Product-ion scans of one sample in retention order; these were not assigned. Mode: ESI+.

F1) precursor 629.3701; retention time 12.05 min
++++ [above 70% of base peak]: m/z 629.3713
++ [10-30%]: m/z 97.0995, 133.0825, 149.1294, 163.1489, 179.0739, 182.1916, 190.0887, 222.1625, 282.2856, 287.2436, 319.2194, 328.2622, 333.6940, 356.2680, 416.2006, 497.2714, 581.4990, 609.4136, 610.4383, 626.5042, 627.5457
+ [below 10%]: m/z 117.0512, 203.1795, 255.2342, 264.2747, 283.0954, 285.0923, 287.3152, 298.0268, 313.2816, 317.1651, 520.4457, 522.4930, 589.5122, 626.5688

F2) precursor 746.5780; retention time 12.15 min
++++ [above 70% of base peak]: m/z 184.0712, 605.5516
+++ [30-70%]: m/z 603.5320, 606.5547, 709.3797
++ [10-30%]: m/z 89.0564, 100.0744, 123.1150, 125.0800, 135.1157, 138.1363, 252.2665, 253.2732, 264.2731, 288.1661, 546.5245, 547.5139, 564.5307, 565.5236, 604.5368, 604.5444, 605.4629, 607.5569, 633.5769, 710.3701, 726.6063, 746.5870
+ [below 10%]: m/z 111.1156, 155.0069, 173.0976, 338.2827, 446.3031, 548.5309, 615.5494, 711.3869, 743.5333

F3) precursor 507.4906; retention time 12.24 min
++++ [above 70% of base peak]: m/z 254.2834, 258.2743, 492.5500
+++ [30-70%]: m/z 85.0704, 123.1156, 124.0853, 240.2756, 242.2907, 250.2554, 256.2585, 259.2840, 264.2670, 268.2985, 282.3148, 284.2906, 286.3168, 309.2821, 337.2411, 351.3187, 469.3791, 489.4646, 493.5469, 505.5124
++ [10-30%]: m/z 99.1141, 113.0749, 121.0641, 179.1037, 232.9575, 270.2909, 273.1350, 282.2807, 282.3438, 319.2324, 403.7532, 408.4600, 477.1936

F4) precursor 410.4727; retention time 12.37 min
++++ [above 70% of base peak]: m/z 410.4718
++ [10-30%]: m/z 163.1493, 213.0846, 349.2240
+ [below 10%]: m/z 81.0648, 85.0961, 97.1017, 101.0670, 108.0833, 109.0979, 119.0862, 124.9931, 130.1524, 134.0938, 142.0676, 149.0922, 150.0257, 163.0731, 170.0923, 184.0697, 186.2173, 192.1199, 201.1253, 203.1772, 210.2130, 212.2353, 228.2364, 229.2254, 236.0837, 264.2643, 278.1777, 320.0958, 371.1695, 378.3472, 380.3837, 407.3477

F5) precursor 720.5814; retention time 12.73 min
++++ [above 70% of base peak]: m/z 184.0717
+++ [30-70%]: m/z 577.5128, 578.5192
++ [10-30%]: m/z 124.0857, 135.1177, 137.1238, 143.0834, 148.9829, 171.0398, 185.0825, 214.1129, 247.2538, 249.2112, 282.2950, 285.2454, 337.0107, 403.7287, 434.3808, 497.0175, 577.6141, 578.6322, 586.6161, 606.5411, 606.5802, 705.6917, 717.6975, 717.7987, 718.5998, 720.5802
+ [below 10%]: m/z 95.0809, 115.1089, 124.9952, 245.1609, 593.3419, 605.5493, 683.3655

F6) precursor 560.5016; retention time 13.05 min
++++ [above 70% of base peak]: m/z 560.5012
+ [below 10%]: m/z 91.0520, 97.1017, 109.1046, 124.0752, 135.0762, 149.1359, 203.0865, 216.9965, 223.1656, 230.1020, 232.1207, 257.0800, 265.1453, 271.2785, 277.1376, 278.1810, 283.2633, 293.2255, 312.2984, 314.2123, 333.2845, 343.1841, 386.2603, 415.3544, 427.2557, 452.1712, 463.2664, 468.9484, 514.4421, 515.3984, 517.1373, 522.5714, 543.4931, 557.4420, 557.5856

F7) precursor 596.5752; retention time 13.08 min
++++ [above 70% of base peak]: m/z 264.2694, 265.2691
+++ [30-70%]: m/z 282.2796
++ [10-30%]: m/z 97.0960, 101.0693, 160.0816, 163.1470, 187.8541, 236.2459, 252.2697, 256.2682, 261.3271, 264.3145, 283.2838, 292.3000, 312.3301, 328.3246, 480.5071, 553.4935, 559.5722
+ [below 10%]: m/z 116.0751, 132.1033, 143.0790, 176.1234, 218.1931, 251.2493, 255.2478, 268.3086, 279.3463, 284.2846, 293.3029, 454.4996, 481.5243, 508.5488, 558.5746, 576.5700

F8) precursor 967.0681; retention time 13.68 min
++++ [above 70% of base peak]: m/z 922.0115
++ [10-30%]: m/z 133.9695, 194.8545, 247.8670, 247.9390, 260.8868, 326.9102, 350.8864, 365.8246, 373.8676, 455.0119, 566.2957, 616.7423, 690.0126, 723.9047, 805.3917, 815.2488, 849.6815, 908.9896, 921.7876, 923.0087, 924.0084, 945.9944
+ [below 10%]: m/z 302.9411, 376.9218, 418.2479, 459.1385, 564.0085, 723.2096, 761.7112, 784.9161, 786.7383, 786.9334, 893.9676, 905.9476, 922.2191

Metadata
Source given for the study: Pseudomonas aeruginosa group
Instrument: maXis
Study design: Sputum samples from people with cystic fibrosis, healthy controls and a control group were grown in artificial media mimicking the CF lung at different pH values. The design tests how medium pH affects the metabolome of the resulting cultures. Raw sputum samples are also included.
This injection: material: sputum culture in artificial CF medium; setting: pH 7.5; health: cystic fibrosis
Project: WinCF pH Experiments
Keywords: cystic fibrosis
Accession: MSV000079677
